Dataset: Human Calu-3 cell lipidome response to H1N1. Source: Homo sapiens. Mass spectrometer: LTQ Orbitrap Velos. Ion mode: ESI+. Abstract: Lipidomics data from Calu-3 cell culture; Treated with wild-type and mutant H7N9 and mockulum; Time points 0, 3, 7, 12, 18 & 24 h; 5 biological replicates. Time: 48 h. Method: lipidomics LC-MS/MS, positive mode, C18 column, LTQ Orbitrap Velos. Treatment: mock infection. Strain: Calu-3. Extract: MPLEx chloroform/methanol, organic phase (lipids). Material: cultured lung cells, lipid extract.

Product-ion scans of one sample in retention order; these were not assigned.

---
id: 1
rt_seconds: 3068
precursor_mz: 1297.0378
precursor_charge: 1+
mz_array: [98.9831, 104.1059, 124.9984, 184.0710, 594.4781]
intensity_array: [1, 30, 5, 100, 27]

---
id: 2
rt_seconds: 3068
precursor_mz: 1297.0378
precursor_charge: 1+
mz_array: [287.1808, 379.9235, 576.5510, 594.5939, 608.5974, 703.6373, 704.5569, 717.8026, 777.6339, 778.5385, 806.8080, 951.9634]
intensity_array: [1, 2, 5, 92, 10, 100, 4, 1, 54, 3, 32, 1]

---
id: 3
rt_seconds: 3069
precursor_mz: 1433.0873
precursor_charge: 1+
mz_array: [667.7458, 668.6005, 685.6306, 703.5989, 717.6522, 726.6516, 727.6064, 728.6865, 730.5364, 731.6886, 744.6981, 815.6150, 833.7028, 886.6527, 913.6196, 914.2314, 1173.5710, 1374.2125]
intensity_array: [2, 1, 2, 60, 3, 4, 6, 4, 89, 1, 7, 1, 2, 1, 100, 2, 1, 1]

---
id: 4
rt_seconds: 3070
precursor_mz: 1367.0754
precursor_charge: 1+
mz_array: [663.6104, 664.5621, 665.3075, 678.6024, 685.5938, 703.5815, 704.2422, 717.7196, 767.6732, 788.6923, 846.9518, 847.6326, 886.6525, 1308.0198]
intensity_array: [1, 100, 3, 8, 3, 54, 2, 4, 1, 1, 6, 83, 5, 2]

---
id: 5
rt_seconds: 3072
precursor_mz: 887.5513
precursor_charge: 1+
mz_array: [184.1359, 266.0250, 269.2839, 283.0804, 284.0724, 285.0019, 341.3871, 343.3137, 367.1119, 603.3580, 605.6814, 625.6437, 626.6063, 627.5729, 704.6238, 705.3485, 829.6514, 869.6096]
intensity_array: [3, 2, 10, 7, 4, 2, 2, 4, 2, 5, 8, 3, 6, 100, 17, 2, 3, 7]

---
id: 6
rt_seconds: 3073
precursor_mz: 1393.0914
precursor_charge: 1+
mz_array: [685.6368, 688.6633, 689.6150, 690.5656, 703.5639, 704.5643, 705.6068, 717.6381, 793.6650, 814.6908, 871.5536, 872.6611, 873.5967, 874.2523, 886.7211, 1334.0916]
intensity_array: [2, 3, 6, 100, 55, 12, 2, 3, 2, 2, 1, 6, 78, 3, 5, 3]

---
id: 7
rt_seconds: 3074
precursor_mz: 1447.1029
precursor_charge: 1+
mz_array: [684.0203, 685.5815, 690.5469, 691.9397, 703.7018, 717.8802, 742.7767, 744.5408, 758.6898, 829.9653, 856.8271, 868.7048, 886.7673, 927.7252, 928.6688, 940.5472, 1387.1865, 1388.0229]
intensity_array: [1, 6, 3, 1, 44, 1, 2, 69, 6, 1, 3, 1, 3, 100, 9, 2, 3, 6]

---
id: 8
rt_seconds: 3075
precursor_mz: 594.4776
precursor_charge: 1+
mz_array: [104.1059, 124.9984, 184.0710, 594.4785]
intensity_array: [100, 3, 17, 44]

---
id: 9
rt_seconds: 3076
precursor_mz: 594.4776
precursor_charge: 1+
mz_array: [184.0804, 215.0936, 235.2792, 321.1840, 335.1971, 336.0298, 353.2316, 368.2848, 576.5323, 579.4002]
intensity_array: [27, 25, 18, 36, 33, 14, 45, 26, 100, 18]

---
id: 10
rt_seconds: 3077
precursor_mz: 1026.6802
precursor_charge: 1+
mz_array: [91.1177, 106.9456, 128.9335, 146.1438, 233.0393, 256.2614, 266.2818, 276.1519, 280.9174, 284.2916, 288.0792, 292.9232, 294.9693, 324.9805, 507.5836, 522.5172, 540.5254, 545.2251]
intensity_array: [4, 4, 3, 3, 3, 9, 4, 3, 3, 19, 4, 3, 3, 3, 3, 100, 15, 3]

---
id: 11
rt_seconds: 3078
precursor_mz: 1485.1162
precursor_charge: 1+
mz_array: [685.6776, 703.6260, 704.6836, 717.7395, 780.6783, 781.7028, 782.6599, 783.7390, 794.6776, 796.6577, 885.7516, 886.7072, 906.7156, 963.6604, 964.8503, 965.7050, 966.7679, 1426.0667]
intensity_array: [2, 54, 8, 4, 11, 13, 85, 1, 1, 9, 2, 2, 1, 12, 22, 100, 1, 1]

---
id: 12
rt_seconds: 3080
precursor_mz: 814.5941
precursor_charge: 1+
mz_array: [184.0559, 486.2296, 504.5168, 692.6417, 716.7651, 725.4446, 773.4865, 787.7747, 796.6917]
intensity_array: [56, 17, 22, 65, 19, 11, 41, 23, 100]

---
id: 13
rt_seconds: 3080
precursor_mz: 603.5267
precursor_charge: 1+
mz_array: [93.0688, 95.0844, 97.0637, 97.1000, 107.0843, 109.0999, 111.1154, 121.0997, 123.1154, 133.0996, 135.1151, 137.1307, 149.1307, 161.1303, 265.2491, 313.2699, 341.3008, 603.5261]
intensity_array: [13, 83, 13, 29, 12, 53, 13, 27, 32, 10, 22, 13, 10, 11, 15, 16, 80, 100]

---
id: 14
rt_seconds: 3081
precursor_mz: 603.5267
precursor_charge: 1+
mz_array: [135.0583, 149.1555, 161.1676, 163.1110, 177.2196, 245.2256, 247.2299, 265.2470, 266.2488, 273.2447, 313.2599, 319.2988, 321.2563, 339.2660, 341.3225, 395.2836, 529.4858, 547.5748]
intensity_array: [3, 2, 1, 2, 1, 4, 7, 31, 1, 1, 15, 1, 8, 4, 100, 2, 6, 1]

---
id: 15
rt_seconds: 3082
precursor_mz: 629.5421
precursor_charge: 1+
mz_array: [93.0689, 95.0845, 97.1001, 107.0843, 109.1000, 111.1155, 121.0998, 123.1154, 133.0997, 135.1152, 137.1308, 149.1306, 161.1306, 247.2386, 265.2494, 291.2637, 339.2851, 629.5421]
intensity_array: [20, 88, 32, 22, 62, 13, 44, 25, 11, 36, 12, 19, 10, 10, 22, 10, 44, 100]

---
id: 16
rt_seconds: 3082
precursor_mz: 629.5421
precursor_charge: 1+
mz_array: [135.0976, 160.9777, 163.0645, 177.0303, 189.1083, 247.2929, 265.2759, 273.2249, 291.2545, 321.3333, 339.2386, 341.3248, 342.3263, 343.2634, 345.3057, 347.3336, 555.5450, 573.3961]
intensity_array: [2, 2, 2, 2, 2, 2, 9, 8, 7, 4, 100, 8, 9, 5, 3, 11, 4, 2]

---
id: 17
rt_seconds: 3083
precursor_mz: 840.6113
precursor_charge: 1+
mz_array: [184.0037, 185.0355, 332.0913, 490.3901, 515.3761, 554.3645, 602.4901, 627.6559, 633.7548, 654.6132, 655.5756, 656.2202, 722.9498, 753.7191, 781.6726, 782.8069, 822.6687, 823.5953]
intensity_array: [100, 9, 5, 8, 9, 6, 5, 19, 18, 7, 18, 6, 13, 7, 54, 5, 37, 31]

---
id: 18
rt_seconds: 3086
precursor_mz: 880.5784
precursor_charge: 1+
mz_array: [184.0167, 199.0319, 399.4352, 511.2722, 522.8342, 545.3630, 603.6953, 616.3917, 624.7447, 638.3421, 697.7461, 722.7828, 820.6246, 821.6512, 844.7483, 850.1854, 862.6167, 870.3191]
intensity_array: [51, 34, 39, 17, 20, 16, 26, 20, 27, 24, 14, 26, 22, 100, 14, 14, 49, 18]

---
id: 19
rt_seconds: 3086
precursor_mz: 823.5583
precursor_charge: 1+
mz_array: [157.9136, 184.0452, 244.0699, 302.1098, 505.3159, 545.4304, 563.5349, 564.5107, 598.7551, 629.7342, 663.2886, 667.6602, 750.5563, 762.8098, 763.5433, 764.6034, 767.7500, 805.6440]
intensity_array: [11, 51, 15, 12, 15, 14, 44, 26, 28, 25, 14, 28, 38, 20, 100, 91, 13, 15]

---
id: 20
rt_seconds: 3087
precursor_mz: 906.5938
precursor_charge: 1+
mz_array: [184.0374, 267.0908, 283.1935, 322.1473, 429.1194, 480.6558, 651.1633, 695.4669, 702.1672, 723.7538, 724.6437, 845.5356, 847.7209, 848.4927, 850.5127, 864.4908, 888.7057, 889.9669]
intensity_array: [12, 17, 10, 16, 28, 10, 10, 14, 20, 23, 18, 11, 100, 76, 9, 15, 92, 26]

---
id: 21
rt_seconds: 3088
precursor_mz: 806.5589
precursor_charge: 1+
mz_array: [183.9879, 185.0689, 403.4438, 411.2727, 468.3466, 504.5208, 522.4224, 524.3881, 623.5997, 624.6088, 695.7014, 708.5354, 748.6025, 789.2405]
intensity_array: [100, 22, 2, 3, 1, 2, 2, 2, 1, 3, 3, 2, 14, 2]

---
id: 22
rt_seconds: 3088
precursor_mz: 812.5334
mz_array: [95.0846, 104.1057, 120.9644, 184.0708, 185.0746, 186.0756, 203.1765, 207.9952, 209.0004, 293.0098, 341.3008, 374.2648, 448.9460, 519.6934, 605.5356, 627.5248, 637.4142, 714.4600]
intensity_array: [2, 1, 2, 100, 4, 1, 1, 17, 2, 1, 10, 1, 1, 1, 2, 21, 1, 2]

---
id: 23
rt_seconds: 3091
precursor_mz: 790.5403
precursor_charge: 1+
mz_array: [184.0607, 390.3459, 478.5620, 496.5182, 575.5929, 591.6404, 603.6349, 604.6461, 605.6221, 607.5625, 649.5710, 690.7297, 692.6234, 731.6154, 747.5510, 768.8387, 772.8011, 773.8123]
intensity_array: [44, 2, 2, 1, 2, 2, 4, 12, 100, 1, 3, 1, 2, 15, 3, 2, 42, 7]

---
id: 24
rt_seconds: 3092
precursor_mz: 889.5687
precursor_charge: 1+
mz_array: [563.7451, 589.6924, 592.4437, 616.3627, 623.3778, 629.5950, 630.2952, 646.9153, 659.3604, 704.5586, 721.5048, 760.5676, 774.7449, 802.6333, 844.9764, 847.9304, 871.6820, 872.7247]
intensity_array: [6, 8, 7, 10, 10, 100, 8, 10, 7, 11, 7, 11, 6, 11, 10, 7, 40, 14]

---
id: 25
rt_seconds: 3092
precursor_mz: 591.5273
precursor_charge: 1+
mz_array: [93.0687, 95.0844, 97.1000, 107.0842, 109.0999, 111.1154, 121.0996, 123.1154, 135.1151, 137.1306, 149.1303, 151.1460, 153.1253, 247.2386, 251.2337, 253.2487, 265.2490, 591.5264]
intensity_array: [10, 89, 46, 11, 57, 23, 36, 27, 33, 14, 14, 9, 7, 8, 8, 8, 17, 100]

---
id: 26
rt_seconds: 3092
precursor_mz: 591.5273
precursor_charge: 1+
mz_array: [135.0202, 137.1378, 141.0883, 239.2826, 251.2339, 253.2445, 265.2597, 266.3099, 267.2463, 279.2242, 307.3148, 309.0673, 311.1998, 321.3131, 341.2955, 517.5778, 573.4260, 574.2090]
intensity_array: [26, 24, 15, 11, 39, 52, 100, 12, 17, 33, 11, 14, 10, 27, 17, 12, 13, 11]

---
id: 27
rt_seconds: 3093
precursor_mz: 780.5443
mz_array: [184.0136, 210.9609, 289.1930, 311.2079, 336.2927, 363.8036, 502.5356, 528.1660, 542.4353, 544.4402, 693.8938, 721.5543]
intensity_array: [100, 2, 1, 6, 4, 1, 3, 5, 7, 3, 2, 15]

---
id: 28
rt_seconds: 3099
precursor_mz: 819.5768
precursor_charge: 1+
mz_array: [184.0381, 185.1129, 305.8839, 463.4671, 521.3374, 566.1833, 636.5121, 641.3417, 663.4469, 667.4678, 668.7471, 689.5085, 744.5205, 759.7401, 775.4374, 796.3676, 801.7639]
intensity_array: [93, 16, 44, 20, 35, 26, 97, 43, 30, 24, 16, 100, 42, 45, 24, 40, 81]

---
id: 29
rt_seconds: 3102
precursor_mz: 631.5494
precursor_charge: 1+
mz_array: [91.0531, 93.0688, 94.0722, 95.0844, 96.0877, 97.1001, 107.0843, 108.0876, 109.0998, 110.1033, 121.0997, 122.1029, 123.1152, 124.1188, 135.1150, 163.1460, 164.1494, 631.5488]
intensity_array: [6, 24, 8, 37, 14, 14, 16, 8, 26, 11, 19, 9, 12, 7, 10, 10, 10, 100]

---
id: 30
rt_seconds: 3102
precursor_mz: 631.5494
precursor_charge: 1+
mz_array: [159.0663, 267.2365, 268.2199, 272.2374, 273.2458, 274.2112, 289.3568, 290.3029, 291.2654, 339.2721, 340.2606, 341.3561, 342.4012, 343.3275, 345.2884, 346.2382, 347.2314, 557.4406]
intensity_array: [7, 11, 11, 9, 9, 8, 9, 15, 11, 57, 100, 73, 10, 11, 24, 50, 42, 17]

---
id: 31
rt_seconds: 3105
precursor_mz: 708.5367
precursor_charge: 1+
mz_array: [124.9985, 184.0712, 185.0748, 186.0755]
intensity_array: [2, 100, 24, 10]

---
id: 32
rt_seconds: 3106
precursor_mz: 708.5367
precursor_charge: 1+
mz_array: [184.0227, 185.0136, 186.0085, 350.3078]
intensity_array: [100, 31, 12, 1]

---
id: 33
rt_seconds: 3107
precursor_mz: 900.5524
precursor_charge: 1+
mz_array: [184.0023, 282.9753, 559.0185, 601.5560, 615.4923, 618.6621, 639.6083, 640.6620, 706.6786, 707.6121, 715.6945, 783.7910, 840.7919, 841.5464, 843.1051, 868.8378, 882.7169, 883.8646]
intensity_array: [3, 10, 2, 3, 3, 6, 5, 25, 100, 3, 17, 2, 4, 3, 5, 8, 15, 3]

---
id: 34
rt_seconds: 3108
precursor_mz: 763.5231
mz_array: [183.9798, 185.1096, 497.3409, 508.5161, 509.5089, 577.5607, 578.5775, 579.5548, 622.4004, 665.5151, 704.5756, 745.7181]
intensity_array: [53, 6, 1, 1, 2, 10, 100, 2, 1, 53, 2, 5]

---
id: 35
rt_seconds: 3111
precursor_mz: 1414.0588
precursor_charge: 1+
mz_array: [706.6017, 707.5587, 708.5381, 720.5834, 721.5634, 722.6174, 792.7168, 889.6505, 890.6212, 891.6598, 1354.0618, 1355.1210]
intensity_array: [84, 100, 30, 11, 14, 5, 1, 5, 7, 3, 4, 3]

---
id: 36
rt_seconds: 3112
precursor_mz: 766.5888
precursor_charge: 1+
mz_array: [183.9950, 185.0102, 528.5421, 578.5150, 579.6543, 581.5900, 583.4692, 586.5563, 623.5555, 624.6039, 625.5554, 661.5090, 668.5426, 707.5070, 708.5941, 748.6299, 749.7020, 766.5870]
intensity_array: [31, 3, 2, 2, 1, 3, 20, 1, 8, 6, 93, 2, 20, 100, 71, 3, 5, 7]

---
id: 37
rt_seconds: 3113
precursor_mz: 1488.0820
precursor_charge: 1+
mz_array: [704.6649, 705.9875, 706.6240, 707.6116, 720.5914, 744.7050, 756.6786, 780.5624, 781.6533, 782.6226, 783.6127, 784.6277, 796.6373, 889.6172, 965.7397, 966.7260, 967.7931, 1429.1528]
intensity_array: [2, 3, 76, 3, 12, 2, 3, 3, 4, 100, 5, 3, 15, 6, 9, 4, 4, 5]

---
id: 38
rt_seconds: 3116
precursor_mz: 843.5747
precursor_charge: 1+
mz_array: [185.1183, 264.0870, 372.1925, 502.6770, 503.3859, 548.2913, 575.5349, 581.2898, 644.5347, 650.4397, 719.7073, 754.5980, 824.3683, 825.5266, 827.0012, 829.4713]
intensity_array: [10, 51, 9, 24, 29, 61, 45, 29, 16, 26, 67, 59, 42, 100, 57, 38]

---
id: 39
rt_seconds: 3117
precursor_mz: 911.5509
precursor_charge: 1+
mz_array: [265.0047, 282.9822, 443.3091, 627.3437, 629.6201, 650.7407, 651.5875, 669.6744]
intensity_array: [1, 59, 1, 3, 28, 3, 100, 6]

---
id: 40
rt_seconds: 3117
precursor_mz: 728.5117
mz_array: [95.0845, 97.1002, 109.0999, 123.1154, 137.1308, 146.9799, 184.0710, 211.2029, 239.2337, 339.2846, 413.2018, 441.2325, 478.3231, 523.4653, 544.4897, 545.4467, 669.4382, 728.5103]
intensity_array: [4, 1, 3, 2, 1, 100, 39, 3, 2, 1, 3, 4, 1, 46, 2, 36, 8, 2]

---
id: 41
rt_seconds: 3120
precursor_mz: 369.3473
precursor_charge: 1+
mz_array: [95.0845, 109.1000, 123.1155, 135.1153, 147.1151, 149.1307, 161.1306, 175.1460, 189.1614, 203.1769, 215.1768, 233.2235, 243.2076, 257.2234, 259.2389, 273.2545, 287.2698, 369.3472]
intensity_array: [7, 9, 5, 13, 17, 8, 18, 8, 6, 6, 6, 5, 7, 5, 7, 4, 5, 100]

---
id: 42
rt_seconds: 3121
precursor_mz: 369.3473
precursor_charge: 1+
mz_array: [135.0375, 147.0780, 149.0697, 161.1117, 175.1465, 189.1022, 203.1129, 215.1736, 217.1470, 219.1742, 229.1656, 233.2076, 243.1712, 247.2574, 257.2212, 259.2247, 273.2397, 287.2384]
intensity_array: [40, 33, 24, 57, 30, 42, 48, 39, 22, 27, 30, 62, 100, 28, 56, 67, 44, 74]

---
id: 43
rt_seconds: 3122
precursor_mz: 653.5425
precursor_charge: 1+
mz_array: [91.0532, 93.0688, 95.0845, 97.1002, 105.0687, 107.0844, 109.1000, 111.1157, 117.0685, 119.0842, 121.0997, 123.1154, 131.0840, 133.0996, 145.0994, 203.1768, 341.3012, 653.5414]
intensity_array: [47, 33, 67, 22, 39, 18, 43, 14, 22, 43, 19, 23, 30, 32, 20, 21, 18, 100]

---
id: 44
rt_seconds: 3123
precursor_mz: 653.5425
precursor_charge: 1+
mz_array: [145.0921, 159.1109, 169.0270, 170.9672, 183.1089, 185.1418, 197.1331, 199.1190, 201.0453, 203.1808, 211.1674, 267.2598, 269.2532, 295.2698, 313.3211, 341.2762, 367.3004, 369.1877]
intensity_array: [5, 5, 7, 6, 6, 6, 6, 6, 5, 8, 7, 12, 6, 15, 8, 100, 19, 31]

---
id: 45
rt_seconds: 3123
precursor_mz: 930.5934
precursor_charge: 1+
mz_array: [299.0251, 301.0292, 465.5080, 570.1989, 616.8606, 628.6375, 648.2872, 670.5997, 676.0676, 712.4779, 751.6165, 755.5492, 790.6503, 872.0098, 894.6277, 911.6816, 912.8145, 913.5974]
intensity_array: [41, 60, 23, 20, 38, 19, 20, 48, 18, 19, 46, 26, 43, 45, 68, 28, 100, 22]

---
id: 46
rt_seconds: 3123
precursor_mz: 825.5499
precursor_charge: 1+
mz_array: [120.9648, 184.0712, 195.0003, 222.0111, 223.0143, 339.2854, 340.2888, 361.2668, 362.2714, 367.3164, 368.3198, 389.2978, 390.3017, 459.2430, 460.2460, 487.2734, 488.2769, 685.4132]
intensity_array: [100, 60, 13, 24, 4, 76, 69, 9, 10, 71, 77, 8, 10, 55, 50, 44, 47, 5]

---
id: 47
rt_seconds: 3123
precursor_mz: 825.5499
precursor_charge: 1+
mz_array: [184.0684, 184.8944, 222.1802, 223.8645, 300.2256, 389.4229, 459.2932, 460.3302, 469.3871, 483.2341, 487.3484, 488.3442, 572.2188, 628.1047, 712.5341, 716.9392, 808.7523, 809.4849]
intensity_array: [9, 18, 8, 14, 6, 6, 89, 100, 10, 5, 74, 69, 9, 4, 5, 9, 34, 5]

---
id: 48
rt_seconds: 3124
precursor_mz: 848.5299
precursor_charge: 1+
mz_array: [91.0532, 95.0846, 102.0538, 105.0686, 109.0996, 119.0843, 120.9647, 124.0355, 133.0993, 184.0713, 203.1767, 222.0109, 341.3013, 443.2471, 461.2591, 463.2176, 627.5273, 649.5083]
intensity_array: [2, 3, 5, 2, 1, 2, 41, 14, 1, 2, 1, 100, 5, 2, 1, 2, 2, 7]

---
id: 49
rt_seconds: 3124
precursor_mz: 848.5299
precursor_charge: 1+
mz_array: [221.9412, 222.8085, 341.3514, 562.1704, 564.4249, 627.5868, 628.6959, 649.5340, 665.6440, 747.5079, 748.5680, 830.6859, 831.4316]
intensity_array: [100, 1, 2, 1, 2, 20, 1, 72, 1, 85, 2, 2, 1]

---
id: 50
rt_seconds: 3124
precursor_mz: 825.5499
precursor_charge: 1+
mz_array: [95.0844, 120.9647, 124.0355, 184.0710, 195.0004, 222.0110, 223.0146, 293.2802, 339.2852, 361.2670, 367.3162, 389.2980, 441.2328, 459.2428, 469.2628, 487.2731, 604.5311, 626.5113]
intensity_array: [2, 72, 3, 9, 11, 41, 4, 2, 100, 14, 100, 13, 2, 77, 3, 67, 5, 4]

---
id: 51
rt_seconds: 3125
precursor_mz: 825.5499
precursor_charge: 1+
mz_array: [222.0279, 389.1653, 456.3442, 458.3874, 459.2939, 486.6913, 487.4757, 562.6533, 563.4833, 619.4276, 645.7271, 695.9973, 713.3525, 727.6852, 775.3630, 790.1176, 807.7920, 825.5526]
intensity_array: [16, 4, 21, 3, 25, 6, 24, 10, 4, 16, 10, 12, 13, 7, 3, 10, 35, 100]

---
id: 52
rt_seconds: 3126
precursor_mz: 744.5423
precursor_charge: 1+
mz_array: [156.0055, 166.0679, 171.9621, 184.0620, 185.0295, 189.0852, 191.0366, 266.3286, 463.2321, 477.5244, 494.5205, 508.4341, 561.6845, 604.6486, 684.6240, 685.5350, 727.7264]
intensity_array: [5, 2, 2, 100, 8, 3, 4, 1, 9, 2, 2, 2, 2, 2, 2, 11, 4]

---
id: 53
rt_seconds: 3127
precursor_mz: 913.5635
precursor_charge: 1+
mz_array: [93.0686, 95.0844, 97.1000, 107.0843, 109.0998, 184.0707, 185.0749, 203.0497, 265.0048, 283.0150, 284.0189, 285.0197, 313.2478, 341.2999, 342.3029, 369.2733, 631.5419, 653.5334]
intensity_array: [4, 6, 2, 3, 4, 31, 2, 7, 7, 100, 27, 20, 5, 6, 2, 3, 4, 2]

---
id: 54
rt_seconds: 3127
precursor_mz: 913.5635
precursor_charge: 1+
mz_array: [282.9522, 284.0377, 285.0439, 341.3383, 369.2327, 628.3572, 629.5548, 630.6882, 631.5904, 651.5717, 652.6108, 653.5853, 669.6335, 670.7183, 671.6740, 751.3944, 894.9291, 895.6835]
intensity_array: [47, 11, 6, 3, 3, 1, 4, 12, 18, 20, 39, 100, 2, 2, 4, 1, 1, 2]

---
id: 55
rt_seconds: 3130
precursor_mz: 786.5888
mz_array: [184.0043, 184.9499, 293.0626, 368.2560, 503.2505, 507.4192, 548.3773, 592.7837, 603.7018, 614.6556, 645.5632, 646.7025, 649.7612, 663.6171, 679.3577, 686.8475, 743.4113, 768.6573]
intensity_array: [100, 4, 3, 3, 8, 4, 3, 3, 5, 11, 33, 5, 5, 8, 7, 3, 26, 31]

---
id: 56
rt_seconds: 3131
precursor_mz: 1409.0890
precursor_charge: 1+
mz_array: [685.5566, 702.6069, 703.6104, 706.5715, 707.5119, 717.6844, 720.5714, 791.7128, 809.7074, 830.5363, 886.7277, 889.0144, 889.6510, 890.7358, 1350.2461]
intensity_array: [2, 2, 68, 80, 2, 3, 7, 1, 2, 2, 2, 5, 100, 1, 1]

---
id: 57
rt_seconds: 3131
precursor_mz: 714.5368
mz_array: [166.0750, 183.9819, 327.3665, 332.1590, 365.4306, 417.0811, 443.2618, 464.5593, 502.5414, 534.5022, 545.5653, 573.5859, 589.7441, 655.5380, 657.1320, 695.7847, 696.5703]
intensity_array: [1, 100, 2, 3, 1, 1, 3, 2, 2, 1, 3, 6, 2, 4, 2, 1, 1]

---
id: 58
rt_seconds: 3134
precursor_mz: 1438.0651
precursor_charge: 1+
mz_array: [704.6249, 706.5729, 707.5684, 708.5217, 720.5695, 721.5625, 730.7069, 731.6001, 732.5830, 733.6014, 734.5707, 746.5928, 791.7627, 889.5853, 915.6147, 916.6245, 917.7004, 1379.1504]
intensity_array: [1, 94, 6, 1, 13, 1, 4, 5, 100, 3, 1, 14, 1, 7, 8, 2, 2, 5]

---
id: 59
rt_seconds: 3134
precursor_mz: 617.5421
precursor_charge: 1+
mz_array: [93.0688, 95.0844, 97.1000, 107.0842, 109.0999, 111.1155, 121.0997, 123.1153, 133.0995, 135.1151, 137.1307, 147.1148, 149.1303, 151.1463, 161.1306, 175.1458, 277.2485, 617.5420]
intensity_array: [16, 100, 29, 15, 69, 12, 29, 33, 8, 21, 16, 8, 9, 9, 6, 7, 10, 75]

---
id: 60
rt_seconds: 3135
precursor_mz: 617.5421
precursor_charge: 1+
mz_array: [149.1426, 191.1854, 239.0678, 253.1564, 265.3318, 267.2490, 277.1959, 279.2249, 287.2956, 305.2968, 313.3119, 327.3673, 333.3274, 341.3431, 347.3898, 431.7449, 543.4119, 599.8020]
intensity_array: [18, 18, 31, 18, 23, 32, 100, 32, 22, 16, 16, 40, 73, 31, 21, 17, 57, 27]
